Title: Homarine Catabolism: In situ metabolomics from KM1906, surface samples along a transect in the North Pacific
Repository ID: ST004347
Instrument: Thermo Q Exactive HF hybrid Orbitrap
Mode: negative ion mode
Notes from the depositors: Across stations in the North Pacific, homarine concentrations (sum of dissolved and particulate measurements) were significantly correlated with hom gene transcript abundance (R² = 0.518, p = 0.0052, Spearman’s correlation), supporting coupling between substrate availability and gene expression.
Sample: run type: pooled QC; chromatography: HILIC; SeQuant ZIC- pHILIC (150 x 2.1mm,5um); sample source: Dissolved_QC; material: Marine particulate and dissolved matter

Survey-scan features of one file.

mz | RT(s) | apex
68.013 | 226 | 2.0e5
121.051 | 226 | 1.7e5
159.067 | 226 | 1.5e5
105.045 | 226 | 1.5e5
148.051 | 226 | 1.5e5
157.051 | 226 | 1.4e5
65.997 | 226 | 1.2e5
95.024 | 226 | 1.2e5
81.045 | 226 | 1.1e5
150.067 | 226 | 1.1e5
147.066 | 226 | 1.1e5
138.066 | 226 | 9.9e4
124.051 | 226 | 9.8e4
136.051 | 226 | 9.5e4
107.024 | 226 | 8.9e4
97.040 | 226 | 8.3e4
96.008 | 226 | 8.2e4
99.044 | 226 | 6.9e4
283.630 | 226 | 6.6e4
249.970 | 226 | 6.1e4
229.993 | 226 | 5.3e4
176.929 | 226 | 4.8e4
141.001 | 227 | 3.2e5
212.133 | 227 | 1.3e5
284.268 | 227 | 1.0e5
164.035 | 227 | 7.0e4
206.046 | 227 | 6.4e4
83.049 | 228 | 7.2e4
114.935 | 228 | 7.0e4
101.023 | 229 | 5.9e4
93.045 | 229 | 5.3e4
123.561 | 229 | 3.7e4
127.039 | 230 | 2.0e5
177.001 | 230 | 7.5e4
171.102 | 230 | 5.6e4
436.859 | 230 | 4.7e4
143.034 | 231 | 8.0e4
94.931 | 231 | 6.1e4
212.236 | 232 | 2.4e5
71.013 | 232 | 5.8e4
195.939 | 232 | 3.9e4
111.055 | 233 | 9.1e4
155.019 | 233 | 7.9e4
65.013 | 233 | 7.6e4
332.885 | 233 | 6.7e4
136.051 | 233 | 5.6e4
135.035 | 234 | 6.6e4
146.024 | 234 | 5.3e4
292.192 | 234 | 4.2e4
227.307 | 235 | 8.2e4
227.202 | 235 | 8.0e4
157.086 | 235 | 6.8e4
201.023 | 236 | 7.5e4
144.975 | 236 | 6.3e4
234.922 | 237 | 5.2e4
195.906 | 237 | 4.9e4
88.003 | 237 | 4.8e4
103.998 | 238 | 2.3e5
298.914 | 238 | 5.9e4
88.039 | 238 | 5.7e4
61.036 | 239 | 6.0e4
169.098 | 240 | 7.7e4
156.996 | 241 | 5.1e4
166.957 | 242 | 6.2e4
107.024 | 242 | 5.3e4
61.002 | 243 | 1.8e5
137.035 | 243 | 1.1e5
188.093 | 243 | 5.0e4
212.016 | 244 | 9.4e4
157.087 | 244 | 5.7e4
131.071 | 245 | 6.5e4
265.158 | 245 | 5.3e4
339.905 | 245 | 5.1e4
110.975 | 246 | 2.2e5
121.051 | 247 | 7.8e4
157.051 | 247 | 6.6e4
132.056 | 248 | 1.9e5
100.039 | 248 | 7.3e4
65.013 | 249 | 9.6e4
136.051 | 249 | 9.1e4
171.067 | 249 | 7.7e4
65.997 | 249 | 7.5e4
292.192 | 249 | 7.3e4
216.922 | 249 | 7.2e4
81.045 | 249 | 7.0e4
99.019 | 249 | 6.8e4
163.062 | 249 | 5.9e4
118.040 | 249 | 5.7e4
74.024 | 249 | 4.2e4
206.046 | 250 | 8.4e4
117.055 | 250 | 5.1e4
115.003 | 252 | 5.2e4
208.934 | 252 | 5.0e4
103.039 | 253 | 8.9e4
61.970 | 253 | 8.1e4
298.914 | 253 | 6.7e4
82.953 | 253 | 5.1e4
123.028 | 253 | 4.1e4
212.240 | 254 | 1.8e5
132.056 | 255 | 2.8e5
145.051 | 255 | 1.8e5
212.018 | 255 | 1.2e5
111.055 | 255 | 1.2e5
107.043 | 255 | 1.2e5
95.024 | 255 | 9.7e4
110.035 | 255 | 9.5e4
130.040 | 255 | 8.3e4
150.067 | 255 | 8.2e4
148.051 | 255 | 7.6e4
96.008 | 255 | 5.2e4
194.906 | 256 | 2.3e5
157.012 | 256 | 7.8e4
300.905 | 256 | 7.2e4
292.892 | 257 | 1.1e5
216.922 | 257 | 7.0e4
93.017 | 257 | 5.9e4
123.587 | 257 | 3.9e4
78.966 | 258 | 8.9e4
93.020 | 258 | 6.9e4
215.082 | 258 | 6.7e4
117.928 | 258 | 6.4e4
332.885 | 258 | 4.9e4
101.023 | 259 | 7.9e4
208.934 | 259 | 6.2e4
118.040 | 261 | 8.8e4
121.051 | 261 | 6.4e4
172.007 | 261 | 5.8e4
156.943 | 263 | 8.2e4
123.565 | 263 | 3.6e4
91.980 | 263 | 3.4e4
221.155 | 264 | 9.2e4
249.971 | 264 | 8.2e4
81.045 | 264 | 7.1e4
238.128 | 264 | 5.5e4
99.019 | 264 | 5.2e4
194.076 | 265 | 2.0e5
148.051 | 265 | 6.9e4
112.998 | 265 | 6.5e4
146.097 | 265 | 5.5e4
370.869 | 265 | 5.2e4
169.086 | 265 | 4.5e4
261.097 | 266 | 1.1e5
122.071 | 266 | 8.1e4
157.051 | 266 | 8.1e4
283.630 | 266 | 6.6e4
113.060 | 266 | 5.6e4
310.903 | 267 | 2.0e5
161.035 | 267 | 1.1e5
87.008 | 267 | 9.1e4
311.902 | 267 | 6.8e4
156.954 | 267 | 6.6e4
209.999 | 267 | 5.5e4
234.922 | 267 | 5.2e4
166.957 | 268 | 6.0e4
170.996 | 268 | 4.9e4
164.035 | 269 | 8.1e4
88.039 | 269 | 7.5e4
188.093 | 269 | 6.2e4
61.017 | 270 | 3.3e5
211.913 | 270 | 2.9e5
61.970 | 270 | 7.1e4
114.935 | 270 | 6.9e4
63.961 | 270 | 5.5e4
183.102 | 271 | 4.2e4
212.240 | 272 | 1.1e5
195.082 | 272 | 5.7e4
61.001 | 273 | 1.8e5
215.080 | 273 | 4.3e4
206.163 | 274 | 1.1e5
61.036 | 274 | 8.2e4
292.193 | 274 | 4.2e4
233.924 | 275 | 7.5e4
115.003 | 275 | 4.4e4
336.899 | 276 | 9.5e4
152.035 | 276 | 8.4e4
358.881 | 276 | 6.2e4
227.202 | 277 | 6.4e4
137.940 | 278 | 1.3e5
283.630 | 278 | 6.1e4
176.929 | 278 | 5.9e4
95.975 | 279 | 8.7e4
256.915 | 279 | 3.8e4
107.035 | 280 | 3.3e5
120.056 | 280 | 1.9e5
95.032 | 280 | 1.2e5
93.017 | 281 | 5.7e4
208.934 | 282 | 7.2e4
113.023 | 282 | 6.3e4
139.032 | 282 | 5.7e4
114.935 | 282 | 5.4e4
128.034 | 282 | 3.8e4
92.024 | 283 | 2.8e5
82.029 | 283 | 2.4e5
136.051 | 283 | 2.2e5
111.055 | 283 | 2.0e5
150.067 | 283 | 1.6e5
81.045 | 283 | 1.6e5
99.019 | 283 | 1.1e5
109.941 | 283 | 8.3e4
146.024 | 283 | 6.7e4
100.039 | 283 | 5.8e4
292.193 | 284 | 6.2e4
100.985 | 285 | 2.1e5
212.235 | 285 | 2.0e5
114.935 | 285 | 6.2e4
332.885 | 285 | 4.8e4
61.970 | 286 | 6.9e4
62.970 | 286 | 6.1e4
188.035 | 287 | 2.2e5
300.905 | 287 | 7.3e4
94.931 | 287 | 6.0e4
62.021 | 288 | 6.2e4
211.912 | 289 | 2.7e5
212.241 | 289 | 1.6e5
111.019 | 289 | 1.0e5
216.922 | 289 | 5.6e4
158.016 | 289 | 5.4e4
265.896 | 291 | 8.4e4
112.998 | 291 | 7.7e4
144.975 | 291 | 6.2e4
100.985 | 292 | 2.4e5
93.000 | 292 | 6.7e4
71.013 | 292 | 6.2e4
176.929 | 292 | 5.0e4
238.128 | 293 | 5.7e4
63.961 | 293 | 4.9e4
143.071 | 293 | 5.7e4
61.037 | 293 | 5.4e4
95.024 | 293 | 4.7e4
122.024 | 293 | 3.8e4
159.067 | 294 | 5.4e4
68.024 | 294 | 5.2e4
135.035 | 295 | 6.4e4
283.630 | 295 | 6.2e4
298.914 | 295 | 5.8e4
164.035 | 295 | 5.4e4
144.045 | 296 | 7.0e4
216.922 | 296 | 6.8e4
91.029 | 298 | 3.0e5
82.040 | 298 | 2.5e5
110.035 | 298 | 1.2e5
107.024 | 298 | 9.5e4
61.036 | 298 | 8.1e4
72.992 | 298 | 5.8e4
117.018 | 298 | 5.3e4
215.083 | 299 | 5.8e4
113.060 | 299 | 4.3e4
257.936 | 300 | 1.2e5
148.051 | 300 | 5.6e4
211.912 | 301 | 2.5e5
313.932 | 301 | 2.2e5
100.039 | 301 | 4.3e4
61.998 | 302 | 2.1e5
236.953 | 303 | 6.3e4
101.980 | 303 | 5.9e4
401.900 | 303 | 5.5e4
63.961 | 303 | 5.0e4
231.944 | 307 | 2.5e5
107.035 | 308 | 2.6e5
316.922 | 308 | 1.4e5
65.997 | 309 | 8.6e4
124.983 | 311 | 2.9e5
243.900 | 311 | 1.1e5
225.927 | 313 | 1.2e5
151.040 | 313 | 1.0e5
101.060 | 314 | 2.4e5
253.889 | 314 | 1.2e5
249.893 | 315 | 2.1e5
417.905 | 315 | 1.3e5
357.939 | 316 | 8.4e4
161.913 | 317 | 2.6e5
248.894 | 317 | 1.5e5
339.928 | 318 | 2.0e5
251.890 | 318 | 1.3e5
212.017 | 318 | 1.2e5
171.139 | 318 | 1.1e5
88.039 | 318 | 7.5e4
209.949 | 319 | 2.9e5
61.861 | 319 | 2.9e5
62.113 | 319 | 2.7e5
273.077 | 319 | 2.4e5
243.900 | 319 | 1.6e5
227.301 | 319 | 1.9e5
123.571 | 319 | 9.1e4
250.892 | 319 | 7.9e4
123.056 | 321 | 9.6e4
212.240 | 324 | 1.3e5
336.899 | 324 | 8.5e4
249.971 | 324 | 8.4e4
114.935 | 324 | 6.8e4
211.912 | 327 | 3.3e5
212.236 | 328 | 2.3e5
91.029 | 329 | 2.9e5
120.056 | 329 | 2.1e5
145.051 | 329 | 2.0e5
148.051 | 329 | 1.7e5
105.045 | 329 | 1.6e5
118.040 | 329 | 1.6e5
134.035 | 329 | 1.5e5
121.051 | 329 | 1.3e5
150.067 | 329 | 1.2e5
157.051 | 329 | 1.0e5
107.024 | 329 | 1.0e5
152.035 | 329 | 1.1e5
157.012 | 329 | 7.0e4
123.527 | 329 | 4.5e4
190.002 | 332 | 9.3e4
136.051 | 332 | 7.1e4
122.024 | 332 | 4.6e4
249.977 | 333 | 2.0e5
112.998 | 333 | 9.6e4
88.003 | 333 | 9.6e4
71.013 | 333 | 8.2e4
206.163 | 333 | 7.5e4
284.268 | 334 | 8.8e4
283.630 | 334 | 5.8e4
94.029 | 335 | 6.9e4
135.035 | 335 | 5.4e4
227.202 | 336 | 8.2e4
210.060 | 337 | 2.4e5
68.013 | 337 | 9.5e4
101.980 | 337 | 9.3e4
133.051 | 337 | 8.5e4
95.024 | 338 | 8.4e4
135.097 | 338 | 6.8e4
91.039 | 338 | 6.6e4
313.932 | 338 | 1.9e5
212.132 | 338 | 1.3e5
96.008 | 339 | 5.7e4
183.102 | 339 | 4.7e4
279.918 | 339 | 3.6e4
178.081 | 340 | 1.2e5
61.036 | 340 | 8.1e4
257.936 | 340 | 7.5e4
180.090 | 341 | 1.4e5
355.188 | 341 | 5.7e4
65.997 | 342 | 1.1e5
97.040 | 342 | 5.3e4
114.935 | 343 | 7.9e4
93.020 | 344 | 5.6e4
129.060 | 344 | 5.0e4
164.035 | 344 | 4.8e4
91.980 | 344 | 3.6e4
154.014 | 345 | 8.4e4
292.192 | 345 | 5.3e4
126.904 | 345 | 4.6e4
170.028 | 345 | 4.5e4
180.094 | 346 | 2.7e5
139.059 | 346 | 2.7e5
68.013 | 346 | 8.3e4
61.970 | 346 | 7.9e4
94.931 | 346 | 6.9e4
211.912 | 347 | 3.3e5
212.236 | 347 | 2.6e5
187.007 | 347 | 9.1e4
62.970 | 347 | 5.8e4
164.065 | 347 | 4.9e4
212.019 | 348 | 1.1e5
109.941 | 348 | 8.5e4
117.018 | 348 | 6.7e4
171.067 | 348 | 7.6e4
87.008 | 348 | 3.5e4
219.044 | 349 | 5.3e4
165.041 | 349 | 3.3e4
157.087 | 350 | 5.9e4
110.024 | 350 | 3.6e4
227.301 | 351 | 8.0e4
96.008 | 352 | 4.3e4
228.051 | 353 | 4.4e4
91.029 | 354 | 2.4e5
82.040 | 354 | 1.8e5
65.013 | 354 | 1.6e5
145.051 | 354 | 1.5e5
95.024 | 354 | 8.5e4
144.975 | 354 | 7.7e4
138.067 | 354 | 6.6e4
186.078 | 354 | 5.6e4
109.040 | 355 | 3.0e5
99.019 | 355 | 6.0e4
176.929 | 355 | 4.8e4
117.928 | 356 | 5.4e4
114.935 | 356 | 4.9e4
129.060 | 357 | 4.9e4
117.091 | 358 | 1.1e5
117.055 | 358 | 6.7e4
154.014 | 358 | 5.8e4
143.071 | 358 | 5.8e4
61.036 | 358 | 5.7e4
61.037 | 358 | 5.5e4
132.056 | 359 | 2.7e5
120.056 | 359 | 1.7e5
121.051 | 359 | 1.4e5
107.043 | 359 | 9.9e4
105.045 | 359 | 9.7e4
148.051 | 359 | 9.2e4
71.013 | 359 | 7.7e4
133.051 | 359 | 7.5e4
130.040 | 359 | 7.4e4
136.051 | 359 | 7.3e4
159.067 | 359 | 7.0e4
